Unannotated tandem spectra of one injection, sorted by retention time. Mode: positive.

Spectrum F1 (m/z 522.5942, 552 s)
# Mass|rel_int
125.097|14
127.072|10
132.105|11
191.108|11
230.235|11
250.141|29
251.147|10
252.164|12
254.280|11
262.247|11
270.320|18
278.135|10
278.157|10
286.308|12
296.155|11
465.505|11
480.511|32
492.546|11
506.562|14
520.393|21
520.579|20
522.594|100

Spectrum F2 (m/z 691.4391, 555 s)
# Mass|rel_int
184.068|54
184.125|13
237.226|14
251.093|20
269.099|18
311.257|14
312.262|13
354.375|14
507.464|11
510.571|14
519.291|12
549.484|63
549.537|12
550.485|44
551.504|16
579.315|13
610.455|12
614.514|13
631.423|14
688.464|21
689.479|30
691.438|100

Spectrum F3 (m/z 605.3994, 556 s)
# Mass|rel_int
125.081|12
184.078|12
192.093|12
198.084|13
225.075|57
226.072|18
262.147|12
276.157|53
276.206|12
276.877|11
280.154|15
322.162|93
323.168|19
434.292|40
493.273|17
522.188|15
545.375|23
546.410|14
547.379|14
602.442|21
603.690|14
605.399|100

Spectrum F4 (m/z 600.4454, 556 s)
# Mass|rel_int
122.061|6
136.080|9
161.059|8
164.111|6
179.067|9
180.071|5
189.051|11
197.078|8
203.183|6
207.032|6
207.063|19
222.146|6
225.074|100
225.132|7
226.078|17
243.083|8
249.146|6
263.119|8
281.138|15
282.135|6
490.316|6
598.543|6

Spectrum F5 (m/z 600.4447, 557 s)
# Mass|rel_int
107.049|7
124.089|7
127.039|6
150.084|6
151.084|6
161.059|12
162.063|6
167.107|8
179.071|9
184.076|7
189.055|8
197.076|5
206.127|8
207.064|38
208.065|8
209.083|6
225.075|100
226.077|25
253.147|5
264.122|9
282.145|7
598.511|5

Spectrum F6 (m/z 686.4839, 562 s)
# Mass|rel_int
113.130|9
124.084|9
164.005|14
205.086|20
233.079|14
251.091|100
252.093|29
269.101|57
270.107|9
308.148|50
309.153|9
311.122|9
315.100|11
325.162|64
326.168|16
331.150|11
363.205|9
381.229|13
383.301|9
403.353|9
494.571|18
549.496|15

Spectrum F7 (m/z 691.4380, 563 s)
# Mass|rel_int
135.119|7
223.091|11
251.087|16
252.098|10
269.102|31
270.099|8
320.145|13
325.163|11
352.358|7
382.225|10
410.475|7
549.490|26
550.491|19
551.483|6
610.479|7
628.459|7
631.412|11
632.429|9
688.471|15
689.474|8
689.539|7
691.437|100

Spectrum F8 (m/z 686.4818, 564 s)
# Mass|rel_int
114.932|9
177.088|9
187.073|9
205.084|10
223.099|12
231.211|11
233.077|12
251.090|78
252.091|11
269.100|100
270.101|19
271.102|13
290.143|9
307.156|15
308.147|25
309.154|18
311.106|13
325.163|31
326.168|11
381.220|13
494.571|11
565.028|9

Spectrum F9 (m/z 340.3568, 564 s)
# Mass|rel_int
105.033|4
107.082|3
109.105|5
130.152|5
135.080|5
135.117|4
141.123|4
161.136|3
184.072|7
230.145|4
264.265|3
270.165|2
270.319|4
279.121|3
279.281|5
281.098|3
282.322|3
284.291|8
308.169|4
338.196|3
338.342|11
340.356|100

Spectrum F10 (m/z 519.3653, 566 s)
# Mass|rel_int
109.068|8
135.113|7
166.095|7
181.052|14
183.050|8
184.074|7
209.152|10
250.137|8
264.275|19
281.218|8
295.113|8
336.269|8
358.368|8
383.759|11
407.241|33
408.244|19
473.375|7
480.495|10
480.511|8
480.520|13
485.352|11
519.364|100

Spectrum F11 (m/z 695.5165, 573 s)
# Mass|rel_int
184.070|11
214.125|9
233.083|8
238.998|9
256.136|15
275.132|9
277.221|13
292.153|13
293.172|9
294.146|9
302.136|14
320.148|100
321.150|32
322.155|10
338.158|12
376.210|17
394.222|15
395.248|9
420.232|8
494.562|13
551.494|16
692.794|11

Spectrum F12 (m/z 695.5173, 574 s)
# Mass|rel_int
135.964|4
153.113|5
184.073|4
201.075|5
228.136|4
256.133|7
259.294|4
264.162|5
274.141|10
292.159|6
302.134|19
320.014|5
320.146|100
320.214|4
321.154|32
338.158|6
376.206|7
377.208|8
377.241|5
392.254|5
394.223|10
551.488|5

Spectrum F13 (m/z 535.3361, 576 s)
# Mass|rel_int
95.086|35
184.108|33
254.283|73
255.321|31
256.266|42
257.267|38
268.305|35
282.283|70
282.313|100
284.299|47
286.311|67
286.340|35
333.278|32
338.371|40
348.739|33
393.192|36
398.337|35
473.356|33
515.090|33
520.584|87
521.570|34
530.354|43

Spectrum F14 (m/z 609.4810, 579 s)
# Mass|rel_int
112.090|11
150.090|12
167.040|12
174.126|27
175.126|17
177.144|12
202.118|16
204.136|85
205.139|23
238.154|12
248.130|28
250.145|18
265.859|14
276.123|100
282.315|16
294.130|15
295.139|16
312.100|11
480.513|14
482.553|19
498.681|13
607.737|12

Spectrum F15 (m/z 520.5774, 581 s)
# Mass|rel_int
109.101|14
111.117|15
125.072|18
137.132|15
191.143|15
254.276|19
256.264|22
268.300|15
270.318|20
282.309|20
295.111|14
304.344|14
334.301|14
390.224|13
407.276|15
414.116|18
420.838|14
480.511|18
518.491|15
518.557|21
518.609|14
520.579|100

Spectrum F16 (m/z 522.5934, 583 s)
# Mass|rel_int
50.968|5
198.222|5
247.252|5
258.275|6
264.263|8
265.030|5
268.296|8
270.282|5
270.311|6
272.291|8
273.297|6
282.314|16
286.300|9
322.381|7
393.421|5
476.667|5
480.503|8
506.561|7
508.579|5
519.385|7
520.579|58
522.595|100

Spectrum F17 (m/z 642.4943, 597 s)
# Mass|rel_int
153.050|7
156.063|5
163.073|8
181.048|33
181.084|7
191.071|7
207.063|9
209.080|15
210.079|8
211.057|18
213.075|29
225.077|8
229.069|5
235.059|19
253.069|100
254.070|21
264.265|7
309.130|16
310.142|7
314.194|6
341.200|6
343.207|5

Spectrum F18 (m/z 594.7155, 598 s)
# Mass|rel_int
97.120|8
124.113|7
136.148|7
215.231|7
217.146|7
235.219|7
236.288|7
247.308|8
256.117|8
259.225|7
264.326|100
265.332|25
282.340|25
292.361|7
327.406|7
492.661|10
493.667|9
538.707|7
577.640|7
591.606|7
591.695|10
592.799|7

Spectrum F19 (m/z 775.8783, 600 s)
# Mass|rel_int
116.137|7
125.051|7
151.163|7
165.185|8
167.159|10
184.155|100
185.155|13
279.206|7
299.189|7
326.242|7
369.371|8
385.431|7
438.691|9
465.701|7
494.782|13
495.797|17
510.785|12
634.858|8
721.801|10
772.849|12
773.001|7
775.880|40

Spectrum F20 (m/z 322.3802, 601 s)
# Mass|rel_int
107.105|10
110.084|29
128.079|8
136.135|11
138.121|7
145.083|7
147.142|5
149.058|8
166.120|7
166.156|9
214.164|9
222.269|7
239.180|7
243.165|9
247.168|6
274.219|7
275.293|7
279.219|12
281.209|9
295.365|10
320.367|6
322.380|100

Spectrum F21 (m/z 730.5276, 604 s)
# Mass|rel_int
184.073|100
185.073|5
219.106|5
233.236|4
239.092|12
239.128|5
249.141|4
294.135|6
295.133|7
297.100|7
312.142|6
392.292|8
502.160|4
550.522|8
590.555|7
591.495|5
618.401|6
726.549|5
728.518|5
728.612|5
728.652|4
730.523|11

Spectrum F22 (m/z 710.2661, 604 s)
# Mass|rel_int
130.085|15
155.157|17
164.011|25
184.070|20
187.151|16
193.159|24
281.142|14
323.236|16
371.201|14
438.499|15
494.585|15
513.584|14
666.387|14
667.244|100
668.243|61
669.231|41
670.240|25
685.251|22
685.389|14
708.279|16
708.626|15
708.653|23

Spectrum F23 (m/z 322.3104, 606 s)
# Mass|rel_int
94.066|6
96.050|12
99.062|7
108.086|7
110.059|10
119.082|7
140.101|7
166.117|6
173.096|6
175.148|8
176.070|8
180.134|7
207.174|10
216.124|8
239.097|6
241.115|8
263.173|9
284.126|5
286.217|7
320.063|9
320.173|9
322.310|100

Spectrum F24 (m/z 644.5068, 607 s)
# Mass|rel_int
133.084|13
149.058|25
165.055|31
195.062|17
211.059|68
213.075|100
214.082|26
223.052|22
226.077|17
229.067|18
231.087|19
235.059|15
253.072|23
262.255|13
264.265|42
265.274|18
307.189|13
309.128|13
391.277|21
535.321|16
536.333|13
587.420|15

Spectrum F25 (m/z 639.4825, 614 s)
# Mass|rel_int
105.071|5
161.062|7
163.107|10
179.069|7
189.053|8
197.118|5
207.062|18
211.061|8
225.075|100
226.078|12
237.129|5
243.088|9
254.284|6
264.119|10
264.268|7
286.312|5
311.292|7
339.701|5
497.379|6
510.553|6
523.586|5
636.628|5

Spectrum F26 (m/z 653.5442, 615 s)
# Mass|rel_int
179.067|5
189.055|4
192.138|7
207.063|22
216.098|3
225.074|100
226.077|7
243.084|23
243.125|2
262.107|7
262.160|2
264.120|41
264.268|3
265.125|8
265.261|3
280.114|6
281.117|2
282.132|10
308.254|2
337.198|6
355.210|4
396.409|2

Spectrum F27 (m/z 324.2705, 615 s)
# Mass|rel_int
91.053|10
97.051|10
107.085|11
126.041|9
128.053|9
133.105|9
143.070|8
145.096|11
185.096|6
200.135|10
205.103|7
239.105|5
239.127|6
263.846|9
282.207|8
283.167|7
287.165|7
295.166|8
316.723|6
322.177|8
322.323|5
324.272|100

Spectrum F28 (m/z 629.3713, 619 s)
# Mass|rel_int
97.077|11
109.100|11
124.088|16
137.107|12
163.155|11
167.089|13
181.046|11
239.234|12
279.227|16
280.231|12
317.201|31
323.301|11
324.302|11
358.344|14
359.037|15
373.235|12
474.287|12
510.556|18
510.616|11
560.218|12
560.491|13
629.367|100

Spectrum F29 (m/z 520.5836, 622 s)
# Mass|rel_int
110.059|10
124.087|14
126.132|9
254.282|19
265.274|10
268.300|14
270.283|20
270.313|11
280.733|9
282.280|17
286.308|15
322.351|17
336.363|11
372.256|9
424.414|9
435.332|9
479.419|10
506.566|9
517.552|15
518.541|12
518.669|8
520.585|100

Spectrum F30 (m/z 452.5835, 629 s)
# Mass|rel_int
53.957|43
123.131|41
125.149|55
126.147|50
130.039|41
144.133|54
151.130|50
161.152|49
163.157|56
177.077|42
184.232|50
221.261|46
225.071|48
226.284|100
242.249|46
248.217|45
254.319|84
258.316|50
322.332|58
384.820|54
396.283|44
411.493|57

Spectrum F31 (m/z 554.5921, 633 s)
# Mass|rel_int
109.114|10
181.075|7
226.284|9
252.302|39
253.307|16
254.287|5
254.318|17
255.319|6
264.305|100
265.310|32
270.315|7
272.300|8
282.316|21
282.354|25
283.322|6
283.354|7
288.329|6
311.330|6
516.571|6
534.626|7
551.700|11
552.684|8

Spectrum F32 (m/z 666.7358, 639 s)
# Mass|rel_int
169.067|2
177.076|2
217.219|2
223.089|2
239.086|4
240.091|2
252.302|3
264.304|7
265.309|4
266.313|2
283.301|3
284.305|3
311.180|2
311.338|100
312.340|26
313.342|4
314.321|2
420.232|2
450.436|3
625.642|2
663.857|4
666.733|28

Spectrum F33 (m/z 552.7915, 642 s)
# Mass|rel_int
135.087|8
254.092|10
271.245|9
465.682|17
465.717|12
482.703|13
492.722|41
492.773|11
493.725|19
494.725|10
495.734|10
497.711|10
503.699|10
509.595|10
510.732|43
511.762|10
532.730|24
533.727|29
538.444|9
549.820|9
550.548|10
550.815|100

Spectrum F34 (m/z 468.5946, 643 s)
# Mass|rel_int
52.970|80
109.122|73
128.164|65
135.138|73
167.208|100
175.028|69
183.965|94
239.108|73
243.288|68
244.303|65
256.304|93
258.321|96
267.857|96
272.337|82
280.833|79
286.360|69
406.383|86
430.508|72
444.533|77
465.544|68
466.514|72
466.682|79

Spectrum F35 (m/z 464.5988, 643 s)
# Mass|rel_int
93.087|78
97.080|97
97.116|88
107.030|83
125.155|74
132.121|80
151.171|60
159.144|80
177.191|74
226.263|95
249.152|77
265.225|80
285.342|62
334.198|60
338.299|86
344.009|74
409.462|100
419.434|69
420.490|65
452.325|68
462.324|65
462.556|86

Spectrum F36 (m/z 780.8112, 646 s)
# Mass|rel_int
147.029|88
184.132|100
251.172|16
279.178|99
297.193|91
335.270|24
336.255|67
353.276|71
392.333|16
409.355|31
483.446|16
494.690|38
495.691|27
510.727|29
511.739|18
599.700|43
721.716|19
723.735|70
724.738|39
758.042|19
777.149|17
780.808|20

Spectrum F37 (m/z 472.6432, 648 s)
# Mass|rel_int
110.109|74
132.123|64
133.124|68
150.184|54
166.154|66
167.196|57
179.164|51
193.222|67
232.062|76
288.274|94
297.338|52
311.280|53
313.215|62
324.340|56
347.371|52
426.077|53
429.284|62
429.445|77
451.673|70
469.473|60
470.533|100
470.576|70

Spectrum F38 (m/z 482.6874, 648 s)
# Mass|rel_int
58.969|3
95.117|3
137.177|3
270.227|3
286.200|3
392.381|4
392.461|5
393.472|3
405.965|3
459.225|3
464.219|3
464.675|27
465.678|6
466.679|4
480.675|4
482.688|100

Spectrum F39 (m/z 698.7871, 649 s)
# Mass|rel_int
158.860|2
163.128|4
181.108|21
184.133|6
191.132|7
207.134|5
209.149|13
225.145|3
235.135|10
253.154|100
254.157|20
255.157|3
271.168|5
281.235|3
309.233|28
310.230|2
327.250|12
510.727|3
560.680|4
695.867|4
696.868|2
696.903|3

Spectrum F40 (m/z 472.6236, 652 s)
# Mass|rel_int
123.156|50
132.136|38
133.103|55
135.150|48
137.177|43
157.174|73
199.207|36
251.191|38
287.107|42
294.085|51
309.009|37
309.163|36
341.314|37
351.355|47
371.867|37
412.452|37
432.755|37
469.651|50
469.700|44
470.446|41
470.513|100
470.660|83

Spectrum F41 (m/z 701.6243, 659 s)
# Mass|rel_int
111.152|9
125.038|17
125.105|10
162.102|10
177.169|10
183.828|10
184.130|100
235.132|13
253.148|45
304.244|10
309.220|10
350.263|9
356.196|10
479.405|9
595.959|11
669.183|10
685.633|40
685.801|10
686.674|15
697.968|12
699.800|12
701.624|69

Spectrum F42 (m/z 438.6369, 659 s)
# Mass|rel_int
95.127|71
125.133|63
139.847|71
147.121|53
148.078|54
179.200|71
180.071|59
238.095|96
250.845|53
253.162|74
293.218|65
350.203|66
359.299|100
384.340|53
419.343|51
436.654|37
437.066|49

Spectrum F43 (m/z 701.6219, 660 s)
# Mass|rel_int
57.001|9
107.088|12
125.033|8
125.946|13
164.965|11
166.142|9
184.128|100
185.135|8
235.138|9
253.147|26
254.151|8
304.241|10
309.223|9
325.403|8
327.238|8
332.249|8
350.268|8
355.172|10
480.654|8
561.696|13
685.653|18
701.621|49

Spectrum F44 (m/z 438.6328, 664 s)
# Mass|rel_int
95.114|89
109.131|73
118.059|62
130.159|88
137.171|69
144.176|78
146.117|71
165.184|100
189.142|70
200.257|70
229.244|95
230.202|77
237.208|58
244.265|63
274.267|56
293.308|70
377.296|58
393.397|59
398.401|79
409.820|62
411.713|58
436.481|60

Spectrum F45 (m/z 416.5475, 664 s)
# Mass|rel_int
95.116|82
153.093|64
158.157|78
191.161|93
193.061|49
193.142|79
232.003|54
239.910|68
303.220|88
304.357|67
315.278|61
327.190|61
327.326|82
331.320|70
334.752|100
339.278|63
340.194|89
357.418|50
361.292|59
373.388|84
388.351|59
414.502|57

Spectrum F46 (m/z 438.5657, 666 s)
# Mass|rel_int
109.115|64
167.196|61
185.235|64
187.234|47
189.187|53
198.253|44
199.248|45
200.235|50
202.237|57
271.319|70
284.329|100
285.339|44
301.338|45
311.317|50
319.188|60
321.354|82
352.408|97
379.314|49
393.400|41
396.464|68
416.025|53
421.734|81

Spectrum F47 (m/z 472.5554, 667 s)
# Mass|rel_int
114.143|4
123.116|6
124.106|4
136.105|4
151.137|4
189.157|4
192.182|5
194.158|4
198.245|4
245.257|3
273.044|4
284.297|4
293.276|4
297.367|4
303.360|4
355.295|4
379.442|3
418.454|4
427.378|3
470.447|19
470.492|6
472.556|100

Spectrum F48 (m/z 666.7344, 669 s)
# Mass|rel_int
123.137|6
177.134|6
252.302|13
264.304|87
265.307|17
279.324|6
282.320|18
283.217|7
283.328|8
284.219|8
292.340|5
311.337|100
312.342|20
313.344|6
384.447|7
539.685|7
617.686|5
630.715|6
662.843|6
663.851|11
664.854|8
666.736|28

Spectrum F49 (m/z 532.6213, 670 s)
# Mass|rel_int
137.152|13
149.037|13
155.139|12
165.112|15
166.112|12
170.209|16
185.099|12
202.169|14
263.259|14
278.285|13
282.346|13
283.319|12
288.938|13
301.334|13
460.521|13
487.517|13
512.607|17
529.623|18
530.466|13
530.528|12
530.625|32
532.621|100

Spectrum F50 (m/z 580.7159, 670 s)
# Mass|rel_int
101.072|15
204.940|14
254.254|14
254.318|100
256.298|25
257.293|14
258.310|29
260.325|13
293.684|17
301.189|13
311.386|13
339.386|13
437.418|18
520.655|31
521.143|15
521.657|32
525.500|15
538.653|17
539.665|24
578.612|21
578.743|21
580.724|22

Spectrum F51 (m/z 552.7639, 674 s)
# Mass|rel_int
109.133|16
217.122|16
297.363|16
311.384|46
464.654|55
482.665|20
492.689|100
493.699|32
496.697|24
510.709|74
511.710|18
518.709|21
530.290|15
532.695|29
533.694|16
534.712|31
536.723|21
550.659|50
550.751|53
550.784|59
550.861|15
552.771|64

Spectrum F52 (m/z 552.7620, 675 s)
# Mass|rel_int
121.149|20
205.137|19
283.340|28
311.383|42
364.149|17
464.652|53
482.659|20
492.691|89
493.696|47
510.706|52
511.697|22
512.703|19
520.728|26
521.733|20
532.691|26
533.695|20
534.717|38
535.714|27
550.651|24
550.762|58
550.789|89
552.764|100

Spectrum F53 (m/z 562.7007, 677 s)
# Mass|rel_int
73.104|13
124.127|58
137.138|19
149.077|17
173.132|14
179.233|14
195.181|15
251.286|20
257.226|18
261.318|13
281.310|13
282.291|17
305.307|14
331.334|13
335.210|14
349.363|20
510.712|17
517.475|13
524.049|13
560.689|14
560.774|29
562.705|100

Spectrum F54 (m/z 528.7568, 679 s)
# Mass|rel_int
118.132|17
136.115|16
161.138|15
231.265|15
259.233|16
276.338|15
305.326|21
346.751|15
438.671|15
443.344|14
467.729|15
474.656|18
507.731|17
507.769|47
508.782|15
524.806|14
525.791|100
525.904|14
526.351|16
526.741|92
526.802|45
528.758|95

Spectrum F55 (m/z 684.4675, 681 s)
# Mass|rel_int
124.136|17
207.107|25
221.166|31
225.128|34
226.126|18
239.187|54
285.123|27
299.175|29
313.229|17
341.146|20
355.204|100
356.207|28
357.207|46
359.166|89
360.168|42
361.169|27
429.255|67
430.259|21
431.248|31
510.752|23
680.889|17
681.881|26

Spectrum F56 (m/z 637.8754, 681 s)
# Mass|rel_int
91.935|62
121.145|74
122.023|52
147.889|49
294.237|65
469.707|65
482.715|71
510.749|50
511.761|58
522.794|69
533.709|50
540.709|54
577.729|51
582.848|62
590.819|50
600.627|59
602.815|100
605.852|47
618.849|55
618.891|65
635.776|55
635.833|53

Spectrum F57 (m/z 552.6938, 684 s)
# Mass|rel_int
226.289|29
250.288|15
252.307|32
253.311|10
258.326|8
264.310|100
265.312|71
270.319|41
271.329|9
278.327|15
282.326|22
286.358|12
298.359|15
311.342|17
312.340|8
521.667|10
532.620|12
534.644|27
536.591|9
550.681|16
550.712|21
552.695|13

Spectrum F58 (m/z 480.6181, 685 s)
# Mass|rel_int
108.093|26
114.104|29
137.150|34
158.180|31
162.039|31
175.167|27
187.877|31
207.925|35
214.157|45
226.286|39
230.290|51
254.322|100
258.316|98
282.323|35
282.353|61
308.370|29
308.814|26
336.365|27
370.388|29
472.198|30
477.570|48
478.554|26

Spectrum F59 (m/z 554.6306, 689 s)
# Mass|rel_int
226.284|9
240.302|9
250.287|16
251.297|6
252.306|23
254.318|21
255.323|7
264.305|100
265.310|27
266.316|8
270.317|33
271.320|6
278.322|20
279.326|10
282.320|16
282.354|31
285.338|6
298.353|7
311.338|14
551.673|7
552.687|15
554.634|22

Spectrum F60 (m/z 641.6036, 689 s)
# Mass|rel_int
48.007|13
109.034|11
109.098|15
111.109|11
127.165|14
132.122|12
161.101|12
252.304|31
253.307|17
264.304|100
265.307|43
266.323|20
280.299|11
282.318|60
284.322|11
291.263|12
305.372|15
380.449|11
521.655|10
574.603|14
639.543|11
641.607|47

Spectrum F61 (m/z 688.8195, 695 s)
# Mass|rel_int
124.127|14
125.125|8
144.144|8
203.237|8
218.983|7
253.860|7
289.352|9
309.367|13
317.307|8
355.163|9
404.388|7
405.452|8
411.471|8
466.670|23
512.730|7
619.698|12
685.811|10
686.628|19
686.740|13
686.810|14
686.864|8
688.818|100

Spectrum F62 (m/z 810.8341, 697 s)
# Mass|rel_int
125.034|10
131.106|9
146.099|9
147.021|11
184.126|100
284.354|9
301.230|10
331.303|9
438.340|9
467.665|14
510.577|9
510.705|12
510.775|9
522.748|12
525.760|9
616.779|13
625.697|14
690.853|9
699.844|10
702.692|9
808.815|13
810.833|25

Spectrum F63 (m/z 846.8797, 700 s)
# Mass|rel_int
176.121|21
181.218|20
184.123|26
189.188|20
240.232|19
335.846|21
337.364|20
349.366|20
371.194|19
466.669|40
480.682|20
510.707|51
511.723|38
522.746|100
523.746|48
577.697|23
666.829|25
843.104|30
843.875|21
844.094|24
845.097|55
846.878|63

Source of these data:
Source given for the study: Pseudomonas aeruginosa group
Instrument: maXis
Setting: pH 6
Material: sputum culture in artificial CF medium
Study: WinCF pH Experiments
Tags: cystic fibrosis
